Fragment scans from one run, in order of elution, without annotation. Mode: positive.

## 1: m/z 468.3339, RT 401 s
132.989 (96), 234.924 (85), 244.147 (94), 270.870 (100), 286.288 (50), 321.123 (52), 342.951 (65), 384.838 (71), 400.945 (42), 403.291 (79), 426.891 (46), 427.289 (90), 432.715 (87), 435.331 (46), 449.282 (54), 465.255 (56), 465.370 (90), 465.826 (81), 466.225 (88), 466.397 (71), 468.337 (60)

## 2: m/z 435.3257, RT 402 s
132.102 (47), 166.822 (28), 217.070 (52), 221.135 (59), 225.135 (33), 229.160 (48), 236.969 (41), 265.163 (42), 308.000 (42), 317.093 (74), 337.176 (38), 338.258 (53), 348.300 (36), 351.186 (67), 351.688 (51), 355.106 (27), 371.194 (36), 377.206 (60), 383.010 (46), 385.260 (40), 402.264 (100), 402.764 (42), 403.259 (53), 414.666 (48), 417.219 (49), 418.175 (32), 424.805 (65), 425.785 (34), 432.305 (61), 432.767 (54), 433.121 (39), 433.194 (81), 433.244 (44)

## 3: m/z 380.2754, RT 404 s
188.107 (74), 190.080 (67), 210.855 (92), 213.101 (41), 247.090 (86), 266.174 (100), 305.277 (35), 320.944 (90), 331.883 (78), 334.189 (43), 339.257 (100), 350.355 (35), 356.704 (78), 369.252 (53), 377.738 (71), 378.243 (74), 378.698 (57)

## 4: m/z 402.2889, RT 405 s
82.053 (53), 181.963 (63), 223.260 (24), 241.029 (47), 283.262 (100), 308.239 (33), 323.226 (42), 327.936 (51), 329.238 (41), 337.189 (35), 357.253 (31), 365.347 (20), 383.281 (45), 390.718 (6), 399.302 (70), 399.335 (52), 400.207 (19), 400.322 (51)

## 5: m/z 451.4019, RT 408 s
112.122 (43), 133.088 (100), 134.089 (37), 141.007 (50), 152.183 (54), 169.194 (38), 177.115 (41), 205.118 (55), 221.135 (41), 257.247 (66), 258.246 (39), 258.272 (36), 279.149 (43), 283.176 (31), 295.208 (50), 301.269 (37), 301.294 (36), 337.099 (29), 350.174 (29), 358.252 (42), 361.124 (24), 363.308 (35), 369.150 (35), 370.328 (28), 385.169 (50), 407.355 (46), 409.178 (42), 419.335 (30), 429.270 (31), 430.780 (44), 431.319 (39), 433.307 (32), 436.211 (41), 449.206 (43), 449.265 (39), 449.311 (22)

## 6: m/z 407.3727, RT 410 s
103.990 (41), 105.032 (38), 117.087 (40), 133.088 (100), 177.112 (24), 180.144 (25), 205.012 (41), 213.227 (25), 221.135 (37), 239.151 (81), 240.173 (42), 246.975 (37), 257.249 (71), 258.244 (41), 260.248 (36), 289.093 (41), 289.198 (14), 301.269 (37), 301.293 (39), 316.335 (32), 340.718 (24), 341.282 (73), 343.227 (29), 347.149 (38), 363.016 (38), 369.149 (16), 373.266 (45), 377.024 (35), 385.232 (27)

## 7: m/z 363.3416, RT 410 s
105.042 (40), 107.071 (19), 117.031 (18), 119.089 (32), 133.091 (26), 151.105 (26), 194.920 (21), 195.124 (100), 195.852 (21), 196.119 (24), 199.011 (32), 213.227 (26), 226.954 (19), 238.995 (35), 257.252 (24), 281.865 (27), 297.242 (22), 298.238 (21), 319.364 (15), 323.230 (31), 333.699 (42), 338.309 (10), 347.168 (27), 361.146 (21), 361.236 (22), 361.365 (26)

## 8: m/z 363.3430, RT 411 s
100.939 (38), 111.877 (42), 113.133 (35), 133.083 (23), 133.099 (13), 135.007 (38), 141.073 (45), 172.114 (33), 177.019 (44), 177.113 (59), 195.003 (38), 195.126 (100), 214.218 (36), 218.077 (42), 219.160 (36), 247.933 (35), 257.242 (29), 258.258 (26), 269.303 (32), 281.262 (53), 297.238 (24), 298.234 (29), 322.247 (26), 343.761 (32), 361.145 (27), 361.243 (30)

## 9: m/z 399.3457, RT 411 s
117.956 (78), 121.075 (82), 186.980 (64), 209.043 (90), 209.806 (90), 238.267 (68), 240.986 (94), 250.071 (12), 269.072 (58), 281.243 (88), 283.256 (100), 293.074 (58), 299.169 (84), 310.192 (94), 316.182 (54), 322.847 (62), 332.762 (66), 342.858 (92), 344.825 (70), 347.869 (60), 356.194 (90), 365.142 (96), 381.243 (66), 397.183 (90)

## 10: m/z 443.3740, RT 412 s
107.089 (100), 217.962 (63), 250.276 (88), 258.249 (78), 291.248 (41), 311.301 (76), 317.046 (73), 345.183 (90), 353.704 (35), 358.141 (78), 358.978 (59), 375.090 (73), 383.180 (86), 400.999 (43), 409.310 (90), 411.365 (78), 415.752 (59), 419.224 (88), 429.767 (22), 437.362 (63), 440.204 (88), 441.257 (82), 441.299 (82), 441.353 (67), 441.755 (88)

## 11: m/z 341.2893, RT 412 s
123.973 (90), 135.002 (56), 157.032 (79), 158.883 (39), 179.082 (61), 181.069 (71), 211.128 (72), 247.203 (69), 247.238 (77), 247.989 (100), 255.144 (56), 257.246 (61), 258.255 (57), 267.130 (72), 268.990 (84), 271.994 (33), 279.953 (56), 290.251 (64), 297.839 (52), 305.313 (48), 313.006 (51), 339.151 (46), 339.212 (85)

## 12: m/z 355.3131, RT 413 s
91.880 (67), 120.063 (47), 162.142 (90), 168.094 (75), 173.807 (9), 269.251 (60), 287.144 (75), 288.916 (54), 289.922 (79), 290.976 (58), 296.289 (61), 297.681 (70), 298.247 (86), 313.295 (60), 322.976 (97), 328.795 (37), 331.305 (60), 332.311 (53), 348.671 (72), 353.166 (56), 353.241 (100), 353.320 (75)

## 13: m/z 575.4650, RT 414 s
138.048 (100), 147.113 (72), 199.095 (52), 207.017 (63), 211.134 (54), 220.939 (58), 253.101 (61), 274.135 (67), 278.212 (75), 316.296 (60), 331.170 (48), 375.040 (51), 411.333 (54), 445.350 (63), 470.858 (64), 487.676 (79), 497.493 (61), 505.214 (63), 525.380 (60), 531.376 (70), 532.184 (66), 536.300 (51), 538.256 (64), 543.247 (48), 549.989 (70), 550.633 (85), 566.907 (49), 568.817 (84), 572.173 (79), 572.841 (51), 573.292 (60)

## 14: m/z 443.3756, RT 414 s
115.057 (70), 119.084 (29), 128.081 (73), 133.902 (80), 135.000 (25), 145.016 (68), 150.006 (9), 199.064 (70), 202.165 (9), 202.952 (46), 237.917 (64), 239.207 (41), 269.157 (71), 273.062 (61), 274.033 (68), 312.260 (29), 338.305 (64), 338.964 (52), 367.011 (71), 373.724 (61), 386.799 (45), 390.707 (50), 402.200 (100), 425.214 (29), 428.725 (32), 441.276 (75), 441.746 (21)

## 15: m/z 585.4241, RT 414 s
173.094 (57), 178.114 (74), 227.131 (75), 233.077 (47), 271.266 (51), 290.136 (49), 321.137 (51), 387.210 (53), 397.199 (63), 420.223 (53), 457.160 (51), 474.041 (57), 507.793 (64), 541.936 (50), 547.323 (61), 549.984 (83), 572.511 (63), 582.336 (72), 582.898 (65), 583.352 (97), 583.407 (100), 583.883 (65)

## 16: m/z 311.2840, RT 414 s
174.903 (43), 232.118 (7), 235.117 (53), 245.125 (43), 249.191 (55), 251.177 (42), 255.103 (50), 269.281 (39), 274.089 (7), 293.249 (62), 309.127 (100), 309.182 (58), 309.204 (100), 309.230 (53)

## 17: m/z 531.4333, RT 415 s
135.083 (59), 144.083 (100), 146.099 (79), 166.088 (85), 187.143 (60), 194.193 (54), 225.990 (60), 256.969 (66), 341.225 (57), 341.298 (56), 342.196 (79), 343.220 (62), 345.298 (60), 362.933 (54), 375.203 (51), 391.345 (78), 410.192 (66), 413.249 (62), 422.134 (53), 425.908 (50), 433.306 (54), 446.851 (56), 447.318 (72), 452.337 (81), 454.208 (49), 465.378 (49), 511.432 (57), 514.519 (54), 521.470 (50), 523.294 (75), 525.312 (75), 527.956 (75), 528.326 (85), 529.402 (63), 529.818 (51)

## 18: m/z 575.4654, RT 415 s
146.930 (29), 205.049 (31), 206.937 (29), 222.139 (40), 245.119 (34), 270.978 (17), 274.794 (19), 278.312 (29), 291.272 (28), 300.200 (28), 388.178 (21), 409.955 (35), 413.281 (27), 445.384 (30), 448.371 (19), 477.883 (25), 525.276 (29), 541.349 (100), 541.841 (28), 550.134 (20), 562.123 (33), 562.609 (38), 565.752 (65), 570.466 (51), 571.997 (42), 573.386 (25)

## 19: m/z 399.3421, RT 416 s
113.958 (70), 151.100 (84), 189.043 (46), 213.041 (68), 213.995 (45), 229.027 (48), 292.295 (48), 311.298 (100), 311.895 (23), 312.295 (46), 312.989 (51), 315.157 (62), 317.036 (49), 317.089 (46), 319.172 (29), 354.203 (62), 358.168 (49), 358.236 (62), 361.116 (41), 378.211 (84), 397.208 (54)

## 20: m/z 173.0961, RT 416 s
132.071 (63), 133.987 (100), 171.103 (86)

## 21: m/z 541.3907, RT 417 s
83.059 (48), 87.969 (60), 125.095 (49), 163.109 (41), 211.100 (61), 224.154 (59), 234.221 (44), 245.147 (51), 261.077 (43), 291.059 (55), 297.252 (57), 355.252 (66), 357.664 (61), 359.212 (41), 361.006 (55), 446.931 (45), 482.191 (43), 497.342 (54), 498.488 (67), 498.835 (51), 501.000 (62), 508.758 (76), 510.011 (100), 514.808 (45), 517.154 (50), 520.794 (41), 521.339 (48), 521.507 (55), 522.380 (45), 525.378 (51), 526.307 (44), 528.295 (68), 534.804 (73), 539.323 (46), 539.388 (44)

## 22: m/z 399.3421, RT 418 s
104.879 (62), 134.928 (80), 153.130 (49), 164.091 (8), 167.110 (48), 183.932 (67), 222.249 (57), 235.850 (41), 253.735 (38), 255.249 (62), 260.765 (51), 306.754 (61), 311.290 (100), 311.937 (52), 312.303 (54), 312.989 (79), 314.995 (25), 356.686 (80), 360.311 (95), 365.313 (38), 365.743 (89), 369.379 (54), 373.944 (59), 376.870 (21), 383.243 (67), 394.354 (48), 397.232 (100), 397.319 (52), 397.390 (44), 397.811 (77)

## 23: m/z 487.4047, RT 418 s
104.934 (46), 123.118 (72), 145.899 (52), 164.946 (82), 166.091 (82), 226.948 (39), 232.024 (44), 233.077 (61), 240.888 (64), 247.874 (46), 254.150 (75), 264.911 (52), 277.111 (61), 277.980 (77), 291.160 (87), 341.284 (57), 356.149 (43), 377.144 (38), 383.757 (64), 384.861 (66), 405.467 (100), 413.281 (67), 421.260 (52), 427.215 (51), 427.354 (51), 431.283 (51), 442.923 (51), 449.361 (66), 458.224 (77), 485.096 (52), 485.297 (66), 485.333 (77), 485.390 (69)

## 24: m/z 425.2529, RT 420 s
209.081 (67), 223.209 (10), 225.159 (33), 227.140 (100), 228.895 (46), 251.124 (79), 253.922 (96), 280.117 (46), 323.177 (17), 323.252 (100), 337.232 (62), 356.074 (58), 360.205 (92), 360.960 (71), 386.178 (52), 394.342 (90), 401.263 (50), 403.686 (31), 405.319 (60), 405.888 (67), 407.256 (79), 414.220 (98), 422.285 (46), 423.357 (83)

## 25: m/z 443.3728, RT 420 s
133.089 (100), 146.952 (52), 164.079 (55), 169.154 (71), 217.100 (68), 236.991 (40), 241.110 (77), 242.261 (62), 247.235 (62), 299.993 (80), 309.279 (34), 320.678 (69), 333.855 (46), 335.307 (23), 346.116 (74), 361.025 (51), 376.970 (69), 380.199 (48), 384.198 (57), 427.354 (40), 431.862 (38), 440.059 (78), 441.207 (60), 441.255 (38), 441.755 (75)

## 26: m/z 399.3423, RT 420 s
175.859 (57), 190.935 (94), 193.055 (67), 217.194 (61), 217.214 (26), 266.130 (43), 270.834 (67), 275.725 (61), 278.272 (93), 285.108 (67), 305.285 (31), 310.663 (20), 311.300 (85), 312.299 (59), 313.295 (65), 315.005 (80), 337.055 (30), 348.118 (37), 368.786 (59), 378.296 (100), 392.286 (37), 397.089 (61), 397.241 (74), 397.271 (54)

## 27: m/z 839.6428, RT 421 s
104.106 (88), 135.005 (86), 135.116 (70), 159.121 (98), 216.924 (70), 243.119 (82), 256.921 (64), 271.985 (74), 281.227 (62), 327.804 (70), 363.870 (88), 373.882 (76), 409.363 (64), 424.193 (52), 433.215 (70), 497.280 (84), 519.260 (80), 541.284 (58), 550.190 (62), 551.264 (72), 562.901 (74), 587.399 (62), 638.910 (74), 647.428 (56), 659.441 (56), 678.913 (70), 689.781 (62), 707.992 (64), 724.633 (64), 747.756 (76), 781.454 (64), 790.435 (64), 835.568 (54), 837.456 (56), 837.533 (100), 837.583 (54)

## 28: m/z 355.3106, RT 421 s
114.952 (16), 115.003 (10), 212.023 (28), 217.191 (34), 288.917 (36), 295.276 (25), 320.959 (20), 323.087 (10), 331.305 (100), 332.119 (10), 332.305 (32), 332.667 (9), 332.820 (14), 333.245 (9), 349.266 (14), 350.349 (4), 353.278 (45)

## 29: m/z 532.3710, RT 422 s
93.873 (46), 96.953 (50), 199.124 (50), 244.029 (46), 246.004 (57), 275.147 (71), 311.298 (33), 313.133 (56), 315.009 (40), 329.008 (56), 330.971 (58), 417.897 (49), 441.283 (71), 444.759 (51), 466.267 (49), 477.353 (43), 486.297 (43), 486.802 (53), 490.215 (49), 491.299 (50), 495.874 (46), 497.822 (42), 511.324 (54), 513.346 (61), 514.799 (44), 525.253 (54), 528.436 (61), 529.292 (46), 529.342 (46), 530.361 (100), 530.464 (35)

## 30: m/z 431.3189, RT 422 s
112.052 (98), 133.099 (78), 188.103 (74), 201.921 (60), 227.065 (100), 231.122 (92), 256.200 (26), 262.874 (54), 283.250 (64), 294.945 (66), 309.027 (70), 311.296 (90), 319.990 (90), 329.691 (94), 362.921 (64), 367.286 (78), 385.154 (54), 397.339 (96), 412.351 (54), 413.398 (90), 428.293 (94), 428.378 (98), 429.195 (56), 429.278 (84), 429.293 (78), 429.310 (68), 429.768 (94)

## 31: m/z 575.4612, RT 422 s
135.007 (43), 226.951 (50), 268.078 (58), 279.824 (60), 294.938 (53), 301.121 (63), 318.384 (54), 337.954 (60), 359.231 (60), 373.282 (50), 391.884 (57), 400.295 (61), 421.313 (47), 431.449 (58), 442.906 (54), 449.328 (53), 451.354 (75), 479.241 (42), 481.409 (51), 481.771 (51), 489.251 (81), 517.280 (53), 525.303 (64), 531.877 (100), 532.777 (69), 550.662 (65), 556.659 (58), 562.637 (72), 564.252 (53), 564.512 (90), 571.464 (64), 571.826 (44), 573.088 (42), 573.326 (69), 573.384 (58), 573.425 (97)

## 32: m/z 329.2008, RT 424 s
93.898 (70), 222.884 (82), 233.107 (48), 285.121 (48), 286.273 (100), 308.261 (78), 327.112 (74), 327.228 (94)

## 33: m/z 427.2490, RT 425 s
133.959 (72), 142.941 (55), 179.141 (59), 244.804 (20), 256.130 (74), 272.934 (45), 311.301 (42), 323.001 (38), 324.182 (100), 339.693 (51), 343.249 (32), 387.241 (94), 389.237 (58), 389.382 (12), 407.400 (41), 416.746 (54), 420.794 (57), 425.292 (80), 425.386 (58)

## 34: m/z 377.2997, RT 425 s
197.977 (100), 239.232 (88), 244.919 (90), 282.774 (55), 291.873 (67), 298.292 (40), 332.975 (98), 334.338 (26), 345.253 (29)

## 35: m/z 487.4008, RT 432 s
164.926 (31), 179.181 (55), 226.946 (91), 227.165 (48), 264.933 (72), 304.952 (57), 329.256 (81), 334.125 (21), 374.775 (84), 380.677 (21), 385.193 (76), 395.259 (57), 398.280 (78), 406.915 (64), 410.447 (40), 419.249 (81), 429.290 (62), 436.070 (66), 438.254 (57), 439.200 (67), 456.153 (62), 467.350 (60), 471.805 (36), 472.657 (34), 483.778 (33), 485.115 (100), 485.175 (52), 485.237 (69), 485.279 (38), 485.355 (79), 485.846 (72)

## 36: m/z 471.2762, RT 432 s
98.026 (100), 102.000 (66), 171.139 (88), 199.922 (68), 217.159 (78), 253.998 (100), 264.969 (64), 266.838 (92), 285.690 (10), 290.082 (82), 317.220 (66), 363.195 (64), 384.928 (84), 391.282 (90), 397.264 (68), 451.693 (76), 453.340 (76), 455.337 (58), 456.204 (44), 468.319 (92), 468.465 (34), 468.870 (82), 469.207 (52), 469.302 (68), 469.311 (86), 469.386 (78)

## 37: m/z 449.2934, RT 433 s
95.047 (7), 97.941 (36), 128.950 (24), 154.846 (23), 158.963 (26), 174.091 (27), 195.132 (34), 211.079 (29), 245.097 (9), 253.197 (21), 255.221 (20), 267.895 (20), 269.121 (25), 312.292 (31), 342.852 (22), 356.939 (25), 369.297 (100), 369.685 (10), 370.306 (51), 371.313 (33), 381.065 (20), 395.342 (18), 409.287 (7), 412.174 (19), 446.339 (15), 446.427 (27), 447.281 (19), 447.340 (18)

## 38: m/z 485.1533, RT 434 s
117.093 (75), 214.152 (36), 228.119 (75), 234.873 (62), 329.897 (38), 340.083 (85), 346.809 (55), 347.165 (57), 368.718 (57), 381.971 (45), 422.167 (60), 425.313 (92), 444.147 (57), 445.288 (62), 467.340 (51), 479.813 (51), 482.313 (85), 482.781 (87), 482.816 (100), 483.288 (96), 483.342 (64)

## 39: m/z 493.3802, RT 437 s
140.068 (16), 150.085 (8), 177.110 (15), 181.083 (11), 185.051 (17), 188.098 (20), 199.127 (17), 254.148 (17), 264.202 (20), 278.259 (13), 308.231 (14), 324.255 (13), 334.107 (12), 340.296 (14), 357.168 (20), 384.238 (20), 393.000 (9), 395.220 (14), 396.733 (19), 400.348 (22), 413.324 (100), 414.330 (36), 415.323 (13), 425.121 (12), 427.302 (12), 437.214 (12), 443.301 (15), 463.261 (10), 472.255 (10), 484.514 (11), 487.308 (12), 490.306 (13), 490.802 (20), 491.245 (15), 491.308 (26)

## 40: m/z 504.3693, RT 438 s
158.961 (72), 227.060 (75), 268.173 (74), 334.962 (77), 379.742 (91), 383.201 (61), 411.904 (56), 417.788 (100), 419.250 (84), 435.165 (61), 443.275 (70), 465.323 (63), 465.362 (86), 488.007 (54), 489.965 (51), 493.322 (81), 501.354 (67), 501.401 (65), 501.408 (82), 501.772 (77), 501.844 (68), 501.982 (79), 502.301 (49), 502.337 (53), 502.381 (81)

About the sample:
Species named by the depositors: Homo sapiens
Acquired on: maXis
Preparation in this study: Moist swabs (50% ethanol), extracted in ethanol-water (1:1); reverse-phase C18 LC, ESI positive, Bruker maXis Impact MS/MS.
Project: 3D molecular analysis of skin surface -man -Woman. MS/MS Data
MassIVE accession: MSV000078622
